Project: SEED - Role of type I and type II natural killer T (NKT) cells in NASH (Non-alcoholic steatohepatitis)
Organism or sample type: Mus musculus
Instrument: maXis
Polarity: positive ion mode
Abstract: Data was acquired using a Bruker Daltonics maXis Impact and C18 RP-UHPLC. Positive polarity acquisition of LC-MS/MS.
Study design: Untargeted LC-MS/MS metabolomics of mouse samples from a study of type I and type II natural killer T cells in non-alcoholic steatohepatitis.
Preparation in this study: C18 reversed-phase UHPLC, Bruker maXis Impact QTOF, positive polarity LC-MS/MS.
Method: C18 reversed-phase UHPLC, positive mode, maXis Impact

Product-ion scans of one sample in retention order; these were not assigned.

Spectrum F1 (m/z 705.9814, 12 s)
strong (>30%): 705.9849 644.0122
medium (5-30%): 685.9780 645.0173 602.0244
weak (<5%): 646.0189 643.9059 603.0211 582.0206 84.9611

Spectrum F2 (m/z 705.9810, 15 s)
strong (>30%): 705.9833 602.0226
medium (5-30%): 685.9786 644.0112 582.0144
weak (<5%): 703.9955 690.0110 677.9869 657.9749 645.0021 643.9604 637.9727 603.0259 540.0060 89.1097 84.9593

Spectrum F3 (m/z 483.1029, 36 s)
strong (>30%): 258.0953
medium (5-30%): 349.0446 297.0478 279.0369 261.0294 259.0987 216.0332 215.0230 190.9870
weak (<5%): 377.0398 262.0372 233.0338 232.9974 219.0161 214.9909 204.9996 144.9841 134.0331

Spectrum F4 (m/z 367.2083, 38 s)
strong (>30%): 204.0872 186.0762 144.0654 138.0548 126.0546
medium (5-30%): 236.1131 205.0906 168.0660 145.0692 132.1018 127.0600 127.0391 98.0601 96.0441 86.0965 84.0442
weak (<5%): 233.0325 206.0893 187.0809 186.0437 139.0585 109.0320 108.0439 98.9750

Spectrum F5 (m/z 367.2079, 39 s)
strong (>30%): 204.0864 186.0762 168.0667 144.0659 138.0560 126.0558
medium (5-30%): 236.1155 205.0902 187.0784 145.0686 132.1034 127.0587 127.0399 108.0447 98.0602 86.0993 84.0447
weak (<5%): 255.0926 233.0322 214.0331 170.9965 144.9836 97.0269

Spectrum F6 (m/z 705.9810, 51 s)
strong (>30%): 705.9843 644.0092
medium (5-30%): 685.9771 645.0137 622.0317 602.0248

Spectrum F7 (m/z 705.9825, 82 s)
strong (>30%): 644.0128
medium (5-30%): 705.9836 645.0141 602.0225
weak (<5%): 686.9792 685.9689 603.0206

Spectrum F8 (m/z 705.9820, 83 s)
strong (>30%): 644.0105
medium (5-30%): 705.9823 685.9685 645.0093 602.0211
weak (<5%): 646.0096 643.8842 622.0309 582.0168

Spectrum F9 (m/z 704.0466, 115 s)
strong (>30%): 644.0112
medium (5-30%): 645.0132 602.0211
weak (<5%): 685.9622

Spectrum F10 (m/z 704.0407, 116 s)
strong (>30%): 644.0114
medium (5-30%): 645.0105 602.0201
weak (<5%): 646.0103

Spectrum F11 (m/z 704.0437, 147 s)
strong (>30%): 644.0114
medium (5-30%): 645.0197 602.0255
weak (<5%): 685.9669

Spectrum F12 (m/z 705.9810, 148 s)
strong (>30%): 644.0127
medium (5-30%): 705.9812 645.0116 602.0227
weak (<5%): 643.8870 622.0276

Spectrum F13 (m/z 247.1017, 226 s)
strong (>30%): 233.0697 225.0882 207.0538 189.0435 163.0280 145.0174 139.0506 126.0444 100.9908
medium (5-30%): 247.1008 212.0800 203.0773 190.0680 181.0600 181.0396 166.0572 161.0655 153.0513 152.0596 148.0583 147.0482 143.0015 135.0468 125.0358 119.0012 117.0385 113.0373 110.9753

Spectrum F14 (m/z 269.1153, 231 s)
strong (>30%): 269.1156 251.0806 247.1026 233.0702 225.0894 207.0546 203.0765 189.0440 181.0392 163.0286 161.0652 145.0176 139.0519 126.0444 119.0017
medium (5-30%): 190.0668 181.0624 166.0581 160.0570 152.0597 148.0579 147.0488 144.0439 138.0446 135.0497 117.0394 113.0368 100.9913

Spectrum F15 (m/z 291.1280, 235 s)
strong (>30%): 291.1281 277.0959 269.1146 251.0800 247.1018 233.0702 207.0538 189.0433 163.0283 161.0651 145.0172 139.0518
medium (5-30%): 225.0896 225.0657 203.0755 188.0704 183.0794 181.0384 174.0723 166.0573 160.0569 152.0599 148.0571 147.0504 138.0448 126.0446 119.0017 100.9911

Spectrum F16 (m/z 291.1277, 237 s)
strong (>30%): 291.1281 277.0963 269.1149 251.0800 247.1012 233.0697 225.0875 207.0550 189.0435 163.0281 161.0649 148.0576 145.0173 139.0519 126.0442
medium (5-30%): 203.0757 188.0701 181.0612 181.0395 166.0568 160.0573 153.0492 152.0603 147.0511 138.0464 135.0492 119.0023 100.9905

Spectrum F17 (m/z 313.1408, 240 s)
strong (>30%): 313.1413 291.1282 251.0800 233.0696 207.0540 161.0651 139.0520
medium (5-30%): 277.0948 269.1154 260.1093 247.1012 238.0965 225.0881 225.0647 189.0433 188.0701 183.0779 182.0696 181.0384 174.0731 166.0564 163.0279 160.0577 152.0591 148.0566 145.0174 126.0439 100.9912

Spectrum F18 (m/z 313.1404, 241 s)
strong (>30%): 313.1409 291.1277 277.0956 251.0798 233.0700 207.0536 163.0279 161.0646 139.0517
medium (5-30%): 269.1147 260.1080 247.1015 238.0965 225.0877 216.0845 203.0753 189.0428 188.0699 183.0777 182.0705 181.0383 174.0723 166.0577 160.0574 152.0600 148.0577 145.0162 126.0438

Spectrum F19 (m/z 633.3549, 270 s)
strong (>30%): 630.8228 630.3211
medium (5-30%): 631.8256 631.3239 481.2539 437.2289 393.2031 177.1097 133.0841 89.0588
weak (<5%): 608.8093 608.3089 525.2801 349.1781 331.1704 305.1523 287.1440 261.1273 243.1191 217.1018 199.0936 155.0682 111.0426 87.0432

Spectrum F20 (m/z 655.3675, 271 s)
strong (>30%): 653.3358 652.8350 652.3332
medium (5-30%): 653.8378 481.2542 437.2289 393.2027 177.1096 133.0839 89.0588
weak (<5%): 630.8218 630.3204 525.2793 419.2198 375.1945 349.1777 331.1696 305.1524 287.1440 261.1267 243.1185 217.1016 199.0934 155.0679 137.0574 111.0426 87.0432

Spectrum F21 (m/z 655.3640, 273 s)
strong (>30%): 653.3354 652.8342 652.3326 133.0838
medium (5-30%): 653.8375 525.2792 481.2530 437.2280 393.2027 177.1094 155.0679 89.0586
weak (<5%): 630.3203 569.3042 375.1946 349.1775 331.1695 305.1521 287.1439 261.1259 243.1181 217.1014 199.0932 137.0573 134.0870 131.0682 111.0423 87.0431

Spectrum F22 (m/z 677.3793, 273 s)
strong (>30%): 675.3483 674.8469 674.3453 133.0839
medium (5-30%): 675.8487 481.2537 437.2278 393.2029 177.1092 89.0587
weak (<5%): 652.3333 525.2781 419.2202 375.1938 349.1772 331.1696 305.1526 287.1444 261.1270 243.1184 199.0928 175.0933 155.0677 137.0573 134.0874 131.0680 111.0424 87.0431

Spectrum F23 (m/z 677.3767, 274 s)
strong (>30%): 675.3469 674.8458 674.3441 133.0836
medium (5-30%): 675.8483 525.2776 481.2525 437.2273 393.2019 177.1089 89.0586
weak (<5%): 652.3310 569.3036 375.1935 349.1769 331.1690 305.1515 287.1433 261.1255 243.1176 199.0927 175.0931 155.0677 137.0571 134.0868 131.0679 111.0420 87.0428

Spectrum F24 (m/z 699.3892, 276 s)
strong (>30%): 697.3587 696.8577 696.3563 133.0834
medium (5-30%): 697.8600 525.2774 481.2519 437.2267 393.2015 349.1766 177.1089 89.0584
weak (<5%): 674.3456 569.3032 419.2191 375.1936 331.1683 305.1509 287.1432 261.1256 243.1179 175.0928 155.0674 137.0571 134.0869 131.0677 111.0420 87.0430

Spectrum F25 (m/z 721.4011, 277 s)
strong (>30%): 719.3706 718.8691 718.3677 133.0832
medium (5-30%): 719.8712 569.3025 525.2766 481.2511 437.2260 393.2005 349.1757 177.1085 155.0674 89.0582
weak (<5%): 419.2179 375.1927 331.1676 305.1508 287.1422 261.1251 243.1170 221.1341 175.0929 137.0568 134.0866 131.0677 111.0419 87.0427

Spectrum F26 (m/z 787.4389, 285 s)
strong (>30%): 784.9053 784.4034 177.1077 133.0826 89.0578
medium (5-30%): 785.9084 785.4066 613.3257 569.2996 525.2743 481.2497 437.2238 393.1993 375.1920 331.1665 327.1930 287.1417 283.1683 243.1165 221.1324 175.0923 155.0669 137.0565 134.0861 131.0670 113.0574 111.0419 87.0423

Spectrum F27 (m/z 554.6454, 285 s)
strong (>30%): 177.1078 133.0826 89.0579
medium (5-30%): 533.2593 525.2751 481.2497 437.2242 393.1981 349.1728 305.1496 155.0667 137.0565 134.0862 131.0670 113.0569 111.0412 99.0415 95.0472 87.0425
weak (<5%): 526.2781 511.2482 331.1660 287.1415 261.1249 243.1172 199.0917 175.0924 102.0656

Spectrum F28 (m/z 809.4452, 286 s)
strong (>30%): 806.9180 806.4155 177.1077 133.0827 89.0579
medium (5-30%): 807.9202 807.4180 613.3238 569.2990 525.2740 481.2484 463.2421 437.2241 393.1989 375.1914 349.1742 331.1660 327.1920 287.1412 283.1685 243.1165 221.1326 175.0919 155.0664 137.0563 134.0861 131.0668 87.0421

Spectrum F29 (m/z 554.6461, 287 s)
strong (>30%): 177.1077 133.0825 89.0578
medium (5-30%): 525.2748 481.2485 437.2237 393.1987 349.1739 155.0665 137.0563 134.0859 131.0670 113.0570 111.0413 99.0415 95.0471 91.0452 87.0424
weak (<5%): 305.1488 283.1667 243.1164 239.1429 221.1332 199.0913 195.1170 175.0918 102.0654 73.0273

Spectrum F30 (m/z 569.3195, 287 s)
strong (>30%): 177.1077 133.0827 89.0577
medium (5-30%): 526.2772 525.2747 481.2485 437.2235 393.1993 349.1737 305.1475 261.1238 199.0915 175.0921 155.0663 137.0567 134.0858 131.0670 113.0568 111.0412 99.0415 95.0469 87.0421
weak (<5%): 555.2722 533.2600 243.1168 239.1424 221.1323 91.0449

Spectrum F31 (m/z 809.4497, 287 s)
strong (>30%): 806.9180 806.4157 177.1074 133.0826 89.0579
medium (5-30%): 807.9210 807.4191 613.3246 569.2999 525.2751 481.2504 437.2234 393.1994 375.1912 349.1744 331.1658 287.1418 283.1678 221.1327 175.0923 155.0665 137.0563 134.0863 131.0670 113.0569 87.0423
weak (<5%): 657.3491 419.2165

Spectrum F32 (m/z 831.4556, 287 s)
strong (>30%): 828.9302 828.4281 177.1076 133.0826 89.0578
medium (5-30%): 829.9345 829.4312 657.3495 613.3249 569.2985 525.2749 481.2491 437.2236 419.2168 393.1985 375.1920 349.1742 331.1670 305.1490 287.1414 283.1678 243.1162 221.1331 175.0921 155.0661 134.0858 131.0669 87.0422

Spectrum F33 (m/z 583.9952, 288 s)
strong (>30%): 177.1075 133.0826 89.0579
medium (5-30%): 569.2997 525.2741 481.2486 437.2240 393.1984 349.1734 305.1480 175.0918 155.0668 137.0565 134.0864 131.0668 113.0571 111.0413 99.0420 87.0420
weak (<5%): 570.3022 526.2769 261.1244 243.1154 239.1431 221.1323 144.0738 95.0468 91.0452

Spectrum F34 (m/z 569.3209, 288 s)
strong (>30%): 177.1076 133.0827 89.0578
medium (5-30%): 525.2736 481.2494 437.2239 393.1982 349.1737 155.0664 137.0561 134.0856 131.0669 113.0569 111.0413 99.0420 95.0468 87.0422
weak (<5%): 305.1487 239.1423 221.1326 199.0913 195.1179 175.0924 124.0775 102.0652 91.0450 90.0609 73.0272

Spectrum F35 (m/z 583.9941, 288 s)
strong (>30%): 177.1077 133.0826 89.0578
medium (5-30%): 569.2990 526.2766 525.2735 481.2488 437.2239 393.1989 349.1737 305.1490 221.1320 175.0920 155.0667 137.0560 134.0858 131.0669 113.0572 111.0411 99.0417 95.0468 87.0423
weak (<5%): 482.2515 261.1234 239.1431 199.0909 144.0733 91.0450

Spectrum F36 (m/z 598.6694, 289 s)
strong (>30%): 177.1076 133.0825 89.0578
medium (5-30%): 570.3036 569.2980 526.2755 525.2736 481.2488 437.2243 393.1981 349.1731 305.1495 221.1328 175.0923 155.0666 137.0563 134.0855 131.0667 113.0568 111.0414 99.0413 87.0420
weak (<5%): 482.2533 261.1233 239.1420 199.0916 144.0739 95.0469

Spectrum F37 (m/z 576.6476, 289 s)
strong (>30%): 574.9578 574.6235 569.2997 525.2734 481.2492 177.1076 133.0824 89.0579
medium (5-30%): 570.3037 526.2784 482.2516 438.2270 437.2231 393.1991 349.1741 305.1481 261.1239 217.0995 155.0667 144.0740 137.0560 134.0860 131.0667 113.0571 111.0415 99.0419 95.0472 87.0420

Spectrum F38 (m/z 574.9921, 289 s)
strong (>30%): 569.2984 525.2737 481.2480 437.2230 177.1075 133.0827 89.0577
medium (5-30%): 570.3014 526.2770 482.2518 393.1985 349.1747 305.1480 283.1672 261.1238 239.1430 221.1327 199.0921 155.0663 144.0745 137.0561 134.0856 131.0667 113.0572 111.0414 99.0418 95.0474 87.0419

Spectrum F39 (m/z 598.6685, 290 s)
strong (>30%): 177.1075 133.0825 89.0578
medium (5-30%): 569.3000 525.2737 481.2484 437.2233 393.1989 349.1733 305.1482 199.0915 175.0916 155.0663 137.0563 134.0852 131.0670 113.0567 111.0413 99.0417 87.0421
weak (<5%): 570.3016 526.2773 482.2515 287.1410 239.1422 221.1319 144.0736 95.0468

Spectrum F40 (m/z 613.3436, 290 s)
strong (>30%): 177.1075 133.0824 89.0577
medium (5-30%): 570.2997 569.2979 526.2773 525.2729 481.2489 437.2235 393.1991 349.1734 305.1478 221.1331 175.0914 155.0664 144.0740 137.0560 134.0861 131.0669 113.0570 111.0408 99.0419 87.0422
weak (<5%): 589.2994 287.1399 261.1238 239.1426 199.0907

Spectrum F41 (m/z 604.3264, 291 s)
strong (>30%): 569.2988 525.2737 481.2491 177.1075 133.0826 89.0576
medium (5-30%): 570.3010 526.2770 482.2498 438.2276 437.2233 393.1989 349.1734 305.1489 287.1400 261.1243 221.1321 199.0905 175.0913 155.0662 144.0733 137.0561 134.0861 131.0670 113.0569 111.0411 95.0468 87.0422

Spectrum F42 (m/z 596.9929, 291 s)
strong (>30%): 177.1077 133.0824 89.0577
medium (5-30%): 569.2986 525.2726 481.2491 437.2233 393.1984 349.1735 175.0919 155.0660 137.0567 134.0855 131.0671 113.0569 111.0411 99.0418 87.0422
weak (<5%): 305.1485 283.1664 243.1158 239.1421 221.1324 199.0910 195.1183 95.0470 91.0449 73.0275

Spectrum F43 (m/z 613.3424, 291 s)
strong (>30%): 177.1074 133.0823 89.0575
medium (5-30%): 569.2986 526.2768 525.2723 481.2488 437.2220 393.1973 349.1734 305.1475 221.1324 175.0910 155.0662 137.0563 134.0856 131.0666 113.0569 111.0410 99.0415 87.0421
weak (<5%): 570.3030 239.1420 199.0907 144.0730 95.0467 91.0449 90.0611

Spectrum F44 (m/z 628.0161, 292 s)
strong (>30%): 177.1074 133.0823 89.0577
medium (5-30%): 613.3226 603.9736 570.3019 569.2976 526.2759 525.2723 482.2520 481.2478 437.2225 393.1979 349.1727 305.1488 221.1316 175.0908 155.0662 144.0736 137.0561 134.0852 131.0672 113.0568 111.0413 99.0415 87.0418
weak (<5%): 614.3237 261.1229

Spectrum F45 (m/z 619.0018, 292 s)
strong (>30%): 613.3231 569.2984 539.9898 525.2733 481.2476 177.1074 133.0824 89.0578
medium (5-30%): 614.3292 570.3003 558.0008 526.2763 482.2518 477.9744 437.2232 393.9585 393.1981 349.1732 305.1470 261.1237 221.1314 155.0662 144.0732 137.0558 134.0853 131.0666 111.0404 87.0420

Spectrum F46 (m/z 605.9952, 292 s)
strong (>30%): 604.3068 603.9729 569.2975 525.2728 481.2474 177.1077 133.0821 89.0577
medium (5-30%): 570.3018 526.2757 482.2534 438.2262 437.2229 393.1996 349.1739 305.1488 261.1240 243.1149 221.1324 155.0663 144.0743 137.0560 134.0860 131.0668 113.0564 111.0409 95.0466 87.0424

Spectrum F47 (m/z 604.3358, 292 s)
strong (>30%): 569.2971 525.2730 481.2484 177.1072 133.0822 89.0576
medium (5-30%): 601.3532 570.3022 526.2767 482.2518 438.2269 437.2225 393.1977 349.1737 305.1478 287.1396 283.1671 261.1229 221.1325 175.0919 155.0660 144.0739 137.0562 134.0861 131.0664 113.0565 111.0407 87.0415

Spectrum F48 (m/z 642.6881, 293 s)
strong (>30%): 177.1063 133.0820 89.0574
medium (5-30%): 614.3239 613.3197 570.2976 569.2969 526.2753 525.2715 482.2502 481.2462 437.2211 393.1965 349.1723 305.1473 221.1309 175.0911 155.0656 144.0729 137.0560 134.0849 131.0662 113.0564 111.0409 87.0416
weak (<5%): 618.6440 199.0904 99.0409

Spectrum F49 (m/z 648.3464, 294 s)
strong (>30%): 613.3199 569.2957 525.2718 481.2463 177.1071 133.0818 89.0571
medium (5-30%): 614.3229 570.2991 526.2740 482.2506 437.2208 393.1957 349.1720 305.1473 261.1231 221.1319 166.0858 155.0658 144.0731 137.0552 134.0850 131.0660 113.0562 111.0397 87.0413

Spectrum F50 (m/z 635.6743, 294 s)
strong (>30%): 633.9907 633.6557 633.3212 613.3207 569.2967 525.2719 481.2459 177.1066 133.0818 89.0572
medium (5-30%): 614.3247 570.3005 526.2748 482.2498 437.2215 393.1970 349.1714 305.1476 261.1210 221.1308 175.0900 155.0645 144.0732 137.0552 134.0854 113.0565 111.0410 87.0420

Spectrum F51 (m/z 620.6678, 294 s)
strong (>30%): 618.9800 618.6455 569.2960 539.9880 525.2722 481.2458 477.9720 177.1067 133.0818 89.0572
medium (5-30%): 614.3220 613.3215 570.2979 557.9978 526.2729 475.9788 455.9721 437.2220 415.9596 413.9632 393.9570 393.1975 349.1721 305.1483 137.0553 113.0567 111.0406 87.0419
